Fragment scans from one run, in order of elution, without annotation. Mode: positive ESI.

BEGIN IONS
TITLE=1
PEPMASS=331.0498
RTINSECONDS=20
80.0738 3
82.9369 4
153.0343 5
162.0670 3
173.0959 3
181.0722 8
183.0485 3
199.0731 7
211.9931 4
217.0915 5
225.0386 3
243.0621 11
259.0716 7
261.0743 16
263.9421 4
269.0452 6
270.0481 3
287.0554 14
289.0217 4
305.0709 9
306.0700 3
331.0529 100
END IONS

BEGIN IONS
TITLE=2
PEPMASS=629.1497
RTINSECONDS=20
204.0267 2
315.0803 14
337.0616 100
338.0624 14
412.9627 2
629.1513 6
END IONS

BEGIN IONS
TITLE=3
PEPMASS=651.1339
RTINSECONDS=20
191.0374 3
199.9918 3
203.0592 2
255.0372 2
269.0500 3
315.0795 100
316.0774 8
337.0581 3
353.0312 3
359.0420 74
360.0468 8
361.0414 2
381.0279 2
403.0013 3
438.9850 4
580.9205 2
622.0329 3
651.1313 33
END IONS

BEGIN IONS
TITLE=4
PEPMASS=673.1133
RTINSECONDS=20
170.1025 4
315.0252 4
315.0803 47
316.0842 13
337.0616 76
338.0657 8
359.0367 10
360.0580 5
381.0204 18
382.0294 6
396.9911 7
403.0158 8
418.9787 12
454.9516 12
460.9810 8
476.9454 4
479.0005 4
493.0574 4
520.9163 4
632.0605 4
635.0015 4
673.1158 100
END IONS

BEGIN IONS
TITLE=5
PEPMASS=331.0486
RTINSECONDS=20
150.9736 9
152.9747 4
155.0961 4
162.0511 10
163.0554 5
165.0316 4
182.0637 6
197.0183 6
199.0766 6
200.0131 4
214.0392 4
216.0267 5
225.0531 4
243.0611 9
256.9656 4
261.0704 5
269.0483 5
287.0541 22
288.0603 6
305.0661 17
329.0945 6
331.0516 100
END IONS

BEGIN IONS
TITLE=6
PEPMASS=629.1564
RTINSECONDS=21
315.0799 18
337.0608 100
338.0667 11
339.0674 3
381.0249 2
514.9068 2
END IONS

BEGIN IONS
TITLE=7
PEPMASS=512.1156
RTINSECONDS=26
176.0695 19
187.0254 9
196.9769 14
230.0147 9
242.0207 16
261.0703 9
273.0427 9
286.9975 11
305.0598 15
307.0694 14
323.0125 13
331.0454 100
337.0215 10
337.0543 10
349.0429 10
361.0082 10
375.0204 11
381.0255 27
382.0273 11
416.0664 13
424.1937 14
475.0369 10
END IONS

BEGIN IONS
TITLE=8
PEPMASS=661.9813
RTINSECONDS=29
134.0209 5
280.0400 5
291.9657 7
303.0246 4
315.0775 25
316.0815 7
340.0698 8
353.9496 7
403.0064 4
410.8792 7
434.9770 5
463.8938 5
480.9307 5
482.7688 4
487.0354 6
497.0016 6
511.0731 6
546.0582 4
589.8957 5
622.0283 28
659.9850 100
661.9793 18
END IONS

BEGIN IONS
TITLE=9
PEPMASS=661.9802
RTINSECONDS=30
191.0439 5
205.9826 13
290.9255 6
315.0797 26
336.0168 9
353.0346 6
366.0336 6
455.9865 9
456.1118 6
470.0343 7
504.9422 7
512.0109 9
531.9335 12
550.0738 8
556.8777 5
574.4983 5
614.9550 7
615.0996 8
622.0309 27
651.8790 9
659.1355 8
659.9867 100
END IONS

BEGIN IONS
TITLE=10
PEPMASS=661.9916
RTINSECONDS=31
203.0631 12
230.9254 6
255.0597 10
276.1360 9
315.0622 6
315.0871 9
359.0512 7
375.0084 13
415.9391 6
424.9434 11
482.7718 7
528.4722 13
541.1296 9
544.0293 12
544.5872 8
555.9365 6
622.0262 30
624.0331 6
629.0125 6
642.0413 6
659.9916 100
661.9835 31
END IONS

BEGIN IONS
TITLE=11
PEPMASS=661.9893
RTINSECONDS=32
269.9334 4
274.9313 7
315.0786 9
317.0648 5
372.9822 6
375.0097 10
405.0127 6
408.0166 7
411.9009 4
431.0117 5
499.9592 6
501.0315 7
542.9344 4
549.6685 4
560.2346 8
573.1097 5
606.9287 6
622.0225 16
641.0095 6
659.7080 6
659.9828 100
661.9982 8
END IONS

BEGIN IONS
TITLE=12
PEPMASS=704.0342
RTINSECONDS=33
134.9999 5
294.9467 5
331.0516 4
412.1881 4
415.9010 3
435.9828 3
516.9143 3
551.0137 5
574.9521 4
602.0207 9
625.1951 7
644.0085 100
644.3748 3
645.0132 39
647.0190 4
653.0102 3
END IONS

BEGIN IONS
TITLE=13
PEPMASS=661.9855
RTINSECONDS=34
306.9631 7
315.0845 11
316.0837 10
326.7307 6
396.8728 7
406.9354 7
409.0027 9
418.9300 11
444.8348 6
478.0246 5
484.9633 7
528.0220 4
531.0370 6
542.9742 11
543.4901 11
594.9705 5
622.0147 23
626.1143 7
639.0396 9
651.5302 9
659.8437 10
659.9810 100
END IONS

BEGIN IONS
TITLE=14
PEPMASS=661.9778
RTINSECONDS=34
149.9934 7
203.0494 7
257.9584 4
293.1017 6
296.2888 3
309.2342 5
315.0765 17
384.9587 6
508.8728 6
531.9932 3
537.9741 5
558.0110 6
595.5126 5
599.9698 3
614.0458 6
622.0350 31
625.0251 6
641.5010 7
659.9805 100
END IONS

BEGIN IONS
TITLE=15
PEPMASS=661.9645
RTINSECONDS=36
98.9891 10
161.0140 12
226.9470 8
311.9362 8
315.0670 12
329.0863 9
345.0631 12
359.0521 6
359.8563 6
368.1460 8
384.0287 7
403.0601 10
415.9859 8
439.8960 6
448.7626 7
503.0428 8
509.9616 8
576.8723 7
586.9531 8
607.9767 9
622.0354 22
659.9904 100
END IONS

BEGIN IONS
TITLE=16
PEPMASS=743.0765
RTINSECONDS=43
122.0587 8
123.9097 7
210.0557 7
403.9547 5
423.9734 5
431.9988 8
508.8816 9
547.7799 5
558.9025 6
562.9154 5
574.0400 6
605.1513 6
621.1779 5
621.9915 6
633.9896 7
643.9492 7
644.0096 100
645.0107 20
645.9996 6
668.0024 6
674.7488 7
684.9457 6
END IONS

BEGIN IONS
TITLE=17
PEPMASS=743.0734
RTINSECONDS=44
122.0562 14
210.0456 18
211.0644 12
325.9711 6
431.0063 11
561.8781 8
568.8859 8
578.0486 6
579.0507 6
617.9177 11
640.2267 6
644.0044 100
644.9789 5
645.0397 23
646.0330 6
663.7330 5
695.9468 6
717.9605 10
721.9763 9
END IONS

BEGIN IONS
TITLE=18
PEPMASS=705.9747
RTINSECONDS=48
268.9252 4
397.9662 3
442.8247 3
454.9532 3
532.9149 3
540.8585 3
578.7024 3
582.8075 3
582.8766 3
584.8335 3
630.7617 3
643.9315 2
644.0094 100
644.8262 4
645.0092 22
646.0012 4
658.9877 3
685.9803 2
705.9847 14
END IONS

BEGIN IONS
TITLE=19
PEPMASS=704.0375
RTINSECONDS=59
394.9816 2
584.9522 2
590.9188 2
602.0162 5
644.0134 100
645.0200 19
646.0070 5
647.8309 2
END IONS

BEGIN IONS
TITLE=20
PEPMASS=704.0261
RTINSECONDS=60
84.0809 3
474.8030 4
522.8010 3
554.7627 2
582.0201 3
598.7581 2
600.8681 3
602.0229 5
618.0566 2
642.4449 2
644.0089 100
644.2700 3
645.0157 28
646.0236 7
END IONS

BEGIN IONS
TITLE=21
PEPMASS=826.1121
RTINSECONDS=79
188.0718 21
189.0809 10
205.0979 24
249.0614 16
252.0619 12
477.9808 5
495.8345 6
540.8427 5
553.7308 8
600.6931 5
620.9913 9
621.9366 7
622.0295 100
623.0283 22
644.0047 9
647.1052 7
664.7607 6
696.9938 6
712.9730 7
757.8997 12
END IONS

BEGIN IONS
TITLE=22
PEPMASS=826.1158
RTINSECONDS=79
176.0383 4
188.0712 22
205.0972 26
209.0735 3
349.9573 3
351.9636 5
416.9501 4
423.4654 3
434.9751 3
456.0553 3
457.9779 3
483.5434 3
504.7456 3
558.0150 5
622.0303 100
622.9185 3
623.0308 19
624.0268 5
626.0281 4
639.0065 3
643.1234 3
651.0872 3
END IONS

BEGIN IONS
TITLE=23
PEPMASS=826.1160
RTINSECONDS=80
188.0722 20
189.0752 5
205.0415 2
205.0967 37
206.1002 13
357.2706 2
407.0551 3
504.5550 2
540.0012 3
541.0134 2
622.0289 100
623.0272 10
624.0335 3
646.0325 3
751.9190 3
END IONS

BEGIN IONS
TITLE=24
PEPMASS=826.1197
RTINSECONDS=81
146.0620 2
170.0579 2
188.0723 12
189.0756 7
203.0531 2
205.0974 40
206.0993 4
207.1041 3
435.9625 2
558.0063 2
611.0754 2
622.0298 100
622.0952 4
623.0288 20
627.0096 2
644.0139 2
655.9259 2
659.1594 2
758.8895 3
814.6069 2
END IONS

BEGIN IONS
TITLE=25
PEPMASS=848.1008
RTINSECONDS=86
227.0788 100
546.9097 6
595.0595 7
622.0309 7
648.0281 9
671.1040 8
671.8796 6
673.5870 9
676.9758 7
688.9952 10
691.1273 8
713.9485 7
731.0046 12
744.4377 6
752.5713 6
765.9380 8
774.8032 14
784.5914 8
800.8261 6
813.6689 11
825.0236 8
845.2182 8
END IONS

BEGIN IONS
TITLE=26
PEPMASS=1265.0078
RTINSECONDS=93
643.9410 4
644.0070 100
645.0069 16
645.5363 6
645.5710 4
646.0032 10
685.0598 4
688.0392 5
829.2742 6
850.3398 5
868.7465 5
913.2632 5
930.6707 5
970.8453 4
1087.6246 4
1216.6802 4
END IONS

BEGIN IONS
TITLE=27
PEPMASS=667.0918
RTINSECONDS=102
83.0214 7
428.8475 4
473.1040 6
477.9866 6
486.9560 4
524.8524 5
530.9449 7
544.9389 6
583.8697 7
603.0182 8
621.3974 10
622.0280 100
622.2285 4
623.0341 15
624.0285 5
624.9993 5
641.0015 5
644.0075 5
648.8796 5
END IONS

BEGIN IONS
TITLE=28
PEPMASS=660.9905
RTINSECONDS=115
288.9211 48
318.1720 25
359.0343 53
408.8454 47
418.8791 45
424.7592 41
436.7670 31
448.8269 36
472.9771 28
481.7946 58
528.8176 44
538.9485 42
542.8445 30
548.0070 64
601.9930 39
617.0401 25
622.0161 100
END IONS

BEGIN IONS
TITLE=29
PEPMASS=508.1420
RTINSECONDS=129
85.0281 9
126.1074 12
135.0027 18
151.0703 9
151.1005 43
165.0182 11
181.0558 15
182.0511 11
198.0574 100
199.0677 11
200.0600 25
244.1275 8
274.8906 8
325.9034 13
330.9346 9
356.1183 12
368.9784 11
372.9547 8
419.9990 12
421.9792 10
446.8845 10
450.0106 11
END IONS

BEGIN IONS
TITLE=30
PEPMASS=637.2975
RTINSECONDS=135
199.1104 9
201.1290 12
247.9296 7
258.1835 17
306.1243 6
320.8780 9
330.1420 12
332.8318 9
333.9540 5
371.0490 9
384.0675 10
386.7654 4
404.8903 5
434.1975 5
434.2282 8
440.8004 5
520.8011 4
565.1926 5
576.6489 4
602.0219 5
618.0038 9
637.2970 100
END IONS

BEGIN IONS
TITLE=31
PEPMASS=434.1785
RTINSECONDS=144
145.0615 5
199.1091 25
207.1055 3
235.0943 4
254.8203 5
258.1479 26
258.1849 4
265.0124 5
312.7625 3
312.9342 6
316.0411 5
319.9933 7
373.2037 5
376.0180 3
389.8362 3
409.4680 6
434.1831 100
END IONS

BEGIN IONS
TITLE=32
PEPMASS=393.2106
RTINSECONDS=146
136.0645 5
184.0662 5
209.0166 5
250.9128 4
270.9136 4
287.9853 5
302.9990 4
306.9850 7
311.9827 3
324.9800 9
331.2126 5
331.9935 4
333.2007 5
334.3985 3
338.0024 5
347.9974 3
354.7897 3
360.0016 5
390.6718 3
393.2097 100
END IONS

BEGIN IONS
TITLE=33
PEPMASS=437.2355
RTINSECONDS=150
166.0559 9
173.1291 6
190.0280 11
262.9026 5
314.9922 16
334.9843 11
363.0150 6
394.9754 10
437.2365 100
END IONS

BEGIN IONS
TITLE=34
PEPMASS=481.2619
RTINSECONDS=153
135.0029 4
173.1314 4
195.0926 4
286.8393 3
336.8624 3
368.9171 3
394.7896 2
419.1927 3
420.2176 3
421.9603 2
424.6983 3
450.8354 2
479.7368 4
481.2643 100
END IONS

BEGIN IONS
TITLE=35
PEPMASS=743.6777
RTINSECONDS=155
192.1130 10
202.0817 10
278.1452 11
381.1497 13
393.2224 11
408.1189 11
427.1569 9
445.1731 9
497.1830 11
498.7296 10
505.2721 13
574.7986 11
629.6346 12
643.5999 10
654.6844 10
696.8242 10
723.2538 11
736.8592 10
737.6780 23
738.0035 11
740.0308 10
743.6747 100
END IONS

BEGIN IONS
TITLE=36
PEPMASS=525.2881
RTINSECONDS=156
197.1206 2
224.8949 3
228.9120 3
229.1168 3
290.7881 2
290.9455 2
293.9952 4
322.7778 2
324.1069 2
344.9486 3
370.9439 2
374.0880 2
388.8955 2
447.8419 3
455.2094 2
482.0306 2
482.9523 5
506.1439 4
518.8752 3
525.2880 100
END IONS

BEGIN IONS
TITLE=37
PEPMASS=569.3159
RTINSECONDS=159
129.1036 17
175.0350 17
195.1467 9
213.0887 16
231.1239 9
254.9273 6
326.7857 5
326.9619 8
327.0761 7
339.2159 7
348.7123 10
396.9887 8
402.8339 5
440.8237 6
449.7540 9
450.4549 7
450.8568 8
466.8000 7
482.8570 7
484.8753 8
544.7160 6
569.3185 100
END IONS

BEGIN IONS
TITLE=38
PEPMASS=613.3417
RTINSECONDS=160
180.1710 4
326.8633 3
350.8973 4
376.6826 2
433.8953 2
450.7858 2
456.9663 2
492.9592 2
516.8099 2
523.6960 2
526.6236 2
550.9247 2
551.1826 3
566.5737 3
566.7775 2
600.0636 3
600.2492 3
613.3405 100
END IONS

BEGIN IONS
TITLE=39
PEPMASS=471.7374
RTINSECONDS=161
86.0971 100
132.1061 35
167.1180 13
169.0741 11
177.0569 10
224.1153 11
246.1908 12
262.9199 12
296.1445 17
306.1370 11
321.6675 15
342.8195 11
363.0404 12
385.2295 11
397.6735 15
403.1633 14
407.2257 10
453.1750 11
453.2002 17
465.2872 16
468.8291 11
469.1831 11
END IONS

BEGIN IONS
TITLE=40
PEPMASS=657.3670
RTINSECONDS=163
120.0800 4
156.0660 4
246.8950 5
268.0357 4
311.0182 5
376.8413 5
406.8827 4
418.9667 6
419.8312 5
428.8652 4
435.0495 4
492.2520 4
538.9976 4
542.8247 5
551.1243 5
566.9688 4
574.8033 5
595.1363 5
623.1110 5
644.0370 4
655.1293 5
657.3679 100
END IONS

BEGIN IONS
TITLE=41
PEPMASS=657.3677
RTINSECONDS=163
158.9663 8
182.1151 9
190.0387 11
288.8685 6
356.9892 6
383.1495 7
405.0927 6
412.9779 7
494.2783 10
503.2045 8
522.8358 11
528.3257 7
543.1477 6
552.8445 9
559.9887 8
589.4999 8
590.9266 9
596.2851 8
599.8317 7
608.9638 12
623.9460 7
657.3688 100
END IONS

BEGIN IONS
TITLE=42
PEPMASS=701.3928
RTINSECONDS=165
192.0791 3
403.8916 2
504.7498 2
595.9688 2
644.0107 100
644.1311 2
645.0136 11
701.3955 27
END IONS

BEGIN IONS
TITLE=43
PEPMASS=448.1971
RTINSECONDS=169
132.9863 9
201.1095 13
218.9019 10
237.0689 9
271.0529 14
272.1165 10
272.1658 100
273.1710 27
274.1680 7
275.1199 6
278.9911 9
284.9339 14
297.1700 7
314.7793 9
318.9885 7
344.9251 5
346.9284 6
387.0236 5
390.0039 8
418.0510 7
448.1907 54
END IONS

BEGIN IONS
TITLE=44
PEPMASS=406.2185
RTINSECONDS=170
122.0638 15
160.9918 8
175.1226 10
178.8922 13
188.1051 11
236.7610 15
262.9938 7
267.0582 6
285.0167 7
291.0196 17
302.7825 9
321.0266 7
324.9743 12
327.0835 8
344.0461 10
345.9048 15
378.7910 10
379.9827 7
401.1236 9
406.2196 100
END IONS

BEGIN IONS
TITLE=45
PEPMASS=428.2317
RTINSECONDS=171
83.0494 10
192.8848 5
212.9071 7
253.1466 6
268.8847 4
282.0596 7
283.1691 7
302.1205 7
347.0427 8
347.1397 5
347.9998 13
348.0823 4
357.0151 7
365.0651 7
372.0736 6
385.2029 8
387.1059 4
423.0016 8
428.2325 100
END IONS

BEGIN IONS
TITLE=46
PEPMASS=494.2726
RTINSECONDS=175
89.0621 6
147.1138 9
229.0699 4
231.0649 8
255.9321 7
276.1523 7
298.0209 4
332.8618 5
372.9055 6
410.1410 6
410.8937 5
430.3430 4
452.0681 5
475.0577 5
476.2465 6
483.2717 7
489.8465 9
491.6940 8
494.2679 100
END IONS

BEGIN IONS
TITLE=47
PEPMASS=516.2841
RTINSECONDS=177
80.9496 11
139.1196 9
183.0414 15
269.1255 7
315.1042 9
354.9095 10
360.8956 9
406.0162 7
456.8503 6
469.2634 10
471.1665 9
473.1754 5
474.9232 7
493.2786 5
516.2844 100
END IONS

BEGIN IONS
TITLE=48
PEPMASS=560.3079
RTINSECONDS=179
89.0617 14
162.0531 11
172.1511 10
196.9629 11
220.9035 10
220.9356 10
250.0206 9
282.1871 12
352.1096 11
355.7846 10
356.8943 10
393.2076 8
397.1057 19
406.2473 9
438.1992 11
438.8160 16
442.9136 8
453.3708 13
463.1086 8
477.2389 12
496.1422 14
560.3104 100
END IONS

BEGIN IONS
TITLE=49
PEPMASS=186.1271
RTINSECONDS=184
75.0246 8
99.0622 12
105.9378 9
107.0448 10
111.1174 10
127.0933 50
144.0962 7
145.1046 21
162.9973 8
163.0861 8
163.1166 100
164.0605 11
181.1179 5
186.1269 17
END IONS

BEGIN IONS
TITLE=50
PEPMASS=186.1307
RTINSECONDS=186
75.0265 10
84.9613 16
89.0384 10
119.9722 8
123.9432 9
127.0961 38
128.0898 11
140.9503 11
144.9958 29
145.1060 45
146.1080 9
147.9872 8
162.9905 12
163.1146 100
172.1155 13
181.1242 28
186.1294 18
END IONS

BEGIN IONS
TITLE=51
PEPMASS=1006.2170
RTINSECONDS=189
135.0018 4
216.9139 6
313.0919 7
385.1935 7
399.2118 5
404.2130 6
481.2616 5
542.2771 5
600.7372 5
644.0131 100
645.0156 10
646.0258 11
648.7498 4
792.1410 5
815.6827 5
859.1840 6
880.6802 6
917.9506 5
920.5784 6
935.9839 4
948.0494 5
1002.2943 5
END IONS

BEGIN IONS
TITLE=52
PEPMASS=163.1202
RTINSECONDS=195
87.9226 8
89.0054 9
95.0089 12
101.0346 11
110.0402 21
113.0415 10
118.0268 29
119.0443 48
125.0245 10
128.0534 33
129.0587 11
131.0536 11
137.0567 26
140.0613 35
140.1846 8
146.0603 12
149.0352 11
149.0645 100
150.0015 10
150.8159 8
151.0671 21
160.0706 40
END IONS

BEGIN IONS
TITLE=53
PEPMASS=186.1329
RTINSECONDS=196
75.0268 6
93.0382 7
99.0575 7
121.0666 8
127.0778 7
127.0921 13
128.0946 5
133.9751 5
145.1056 32
163.1146 100
164.1188 7
181.0115 6
181.1302 14
186.1294 5
END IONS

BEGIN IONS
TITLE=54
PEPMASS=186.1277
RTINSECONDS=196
75.0284 10
79.0200 8
89.0433 11
121.0708 9
139.0686 9
143.0884 9
144.9912 8
145.1049 33
146.0992 6
163.1138 100
170.1173 7
181.1261 23
186.1286 29
END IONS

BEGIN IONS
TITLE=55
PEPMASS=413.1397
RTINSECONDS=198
80.9491 7
142.8923 4
142.9390 100
144.9320 14
147.0759 5
215.1382 9
251.9412 10
268.9146 5
279.0873 4
283.0949 7
288.1418 7
327.0504 7
350.0234 4
355.2358 6
381.1895 5
383.0601 5
411.0211 5
413.1447 12
END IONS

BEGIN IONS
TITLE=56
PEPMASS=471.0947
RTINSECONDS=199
80.9444 8
142.9380 28
164.9193 100
165.1625 7
166.9166 9
203.1456 12
216.9575 11
253.1909 9
257.1935 6
257.9609 8
295.0809 7
300.1364 5
386.8979 9
392.2373 10
404.0258 12
413.1521 12
431.1445 6
439.9885 9
445.1438 8
446.1435 7
448.1356 5
468.2675 6
END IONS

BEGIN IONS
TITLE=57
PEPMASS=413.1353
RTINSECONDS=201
83.0672 6
119.0851 7
142.9386 100
147.1188 10
151.0741 8
158.9680 7
160.9528 9
179.0720 12
199.1490 7
252.1551 7
253.1950 9
292.1903 6
319.1862 8
326.2953 13
331.0451 9
337.1235 7
338.1522 7
346.9645 12
356.9476 12
372.2874 9
375.0015 7
413.1335 10
END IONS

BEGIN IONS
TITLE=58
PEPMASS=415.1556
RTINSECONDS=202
80.9496 10
109.1010 11
142.9379 100
144.9317 7
144.9509 12
144.9794 9
178.1660 12
187.1455 8
214.9837 10
215.1817 11
235.0636 13
239.1322 13
250.8672 7
321.2500 6
339.2771 6
351.1126 9
353.0091 5
354.1987 21
357.0058 9
357.0807 10
391.0542 7
415.1534 34
END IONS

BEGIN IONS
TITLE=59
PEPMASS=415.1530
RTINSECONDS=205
80.9486 5
122.1086 5
133.1016 6
134.0198 6
142.9372 100
144.9395 5
145.1035 6
160.9485 7
199.1492 4
202.1515 5
211.0569 5
216.1807 5
227.0111 8
319.2230 4
321.2530 5
329.9224 4
335.1682 5
354.1735 5
369.0114 5
374.8354 5
397.3095 6
415.1584 18
END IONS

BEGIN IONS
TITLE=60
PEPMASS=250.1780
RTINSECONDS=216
135.0788 3
186.9440 5
213.0890 4
250.1758 100
END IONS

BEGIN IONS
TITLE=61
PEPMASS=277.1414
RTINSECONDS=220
139.0342 7
153.9704 7
162.9226 7
239.9484 7
267.3226 6
275.2220 7
275.2754 6
277.1425 100
END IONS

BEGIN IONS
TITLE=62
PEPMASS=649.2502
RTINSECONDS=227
246.8842 8
284.8680 9
292.9580 13
299.1344 100
300.1353 11
300.1598 8
301.1160 11
317.0529 10
337.1148 12
411.1407 11
422.7897 9
427.8634 8
428.1590 15
436.7645 9
472.7656 8
491.3099 11
528.8340 8
566.1768 11
605.2285 8
622.0197 8
635.1934 15
646.6526 12
END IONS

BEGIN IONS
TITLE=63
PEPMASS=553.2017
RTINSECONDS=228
123.1130 4
190.1668 3
221.0030 8
268.0813 4
320.1964 3
331.1683 11
332.1690 7
372.8089 3
375.1165 3
377.1659 52
378.1723 11
379.1783 7
430.1875 4
461.0097 3
463.1994 4
469.1826 4
475.1825 4
492.1336 5
507.2019 11
511.0346 4
535.1602 3
553.2037 100
END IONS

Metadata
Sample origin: Homo sapiens
MS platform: maXis
Preparation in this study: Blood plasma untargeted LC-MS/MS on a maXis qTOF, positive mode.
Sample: material: blood plasma; clinical group: before antibiotics; method: LC-MS/MS positive mode maXis; time: 360 min after dosing; treatment: probe drugs (omeprazole, dextromethorphan, caffeine, midazolam)
Project: INN - Drug Metabolism Blood
Accession: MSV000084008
